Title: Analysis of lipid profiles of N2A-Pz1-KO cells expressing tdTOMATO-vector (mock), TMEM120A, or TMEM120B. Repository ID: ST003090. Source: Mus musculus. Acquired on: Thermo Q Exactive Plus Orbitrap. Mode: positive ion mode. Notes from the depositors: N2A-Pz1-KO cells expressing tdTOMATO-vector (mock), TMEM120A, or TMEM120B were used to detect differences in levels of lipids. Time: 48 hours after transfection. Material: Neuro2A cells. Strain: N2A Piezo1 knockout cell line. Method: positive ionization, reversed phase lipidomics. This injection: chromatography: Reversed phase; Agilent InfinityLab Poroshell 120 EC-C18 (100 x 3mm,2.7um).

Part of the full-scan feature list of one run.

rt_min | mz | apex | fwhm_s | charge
13.98 | 488.4670 | 2.9e5 | 8 | -
13.99 | 746.5770 | 1.5e6 | 8 | 1
13.99 | 1490.1485 | 1.3e6 | 10 | -
13.99 | 660.5405 | 8.6e5 | 12 | -
13.99 | 845.6430 | 6.0e5 | 14 | -
13.99 | 583.5291 | 4.5e5 | 14 | -
13.99 | 1466.1451 | 4.0e5 | 13 | -
13.99 | 570.5090 | 3.8e5 | 14 | -
13.99 | 215.0716 | 3.3e5 | 7 | -
13.99 | 650.7385 | 2.5e5 | 6 | -
14.00 | 529.4614 | 6.5e5 | 8 | -
14.00 | 1721.5872 | 5.9e5 | 11 | -
14.00 | 851.6557 | 4.6e5 | 10 | -
14.00 | 1484.1857 | 3.3e5 | 8 | -
14.02 | 481.5089 | 1.3e6 | 10 | -
14.02 | 798.6264 | 9.8e5 | 10 | -
14.02 | 1541.1683 | 8.9e5 | 10 | -
14.02 | 1517.1658 | 7.9e5 | 10 | -
14.02 | 873.7409 | 6.0e5 | 7 | -
14.02 | 613.6429 | 5.2e5 | 6 | -
14.02 | 533.8835 | 5.1e5 | 4 | -
14.02 | 687.1996 | 4.3e5 | 6 | -
14.02 | 461.3661 | 2.9e5 | 10 | -
14.03 | 1556.1585 | 1.5e6 | 7 | 1
14.03 | 1544.2330 | 9.4e5 | 8 | 1
14.03 | 1533.1613 | 7.0e5 | 10 | -
14.03 | 1524.1857 | 6.7e5 | 10 | -
14.03 | 1584.2283 | 6.3e5 | 14 | 1
14.03 | 205.0856 | 5.6e5 | 17 | -
14.03 | 850.6523 | 5.1e5 | 14 | -
14.03 | 582.6295 | 3.6e5 | 6 | -
14.03 | 781.6167 | 3.4e5 | 14 | -
14.04 | 872.6366 | 1.5e6 | 17 | 1
14.04 | 720.5557 | 1.4e6 | 15 | -
14.04 | 862.6318 | 1.3e6 | 14 | 1
14.04 | 1582.1729 | 9.7e5 | 10 | -
14.04 | 784.6207 | 9.3e5 | 7 | -
14.04 | 888.3257 | 8.0e5 | 7 | -
14.04 | 1553.2166 | 7.4e5 | 6 | -
14.04 | 632.5247 | 3.8e5 | 10 | -
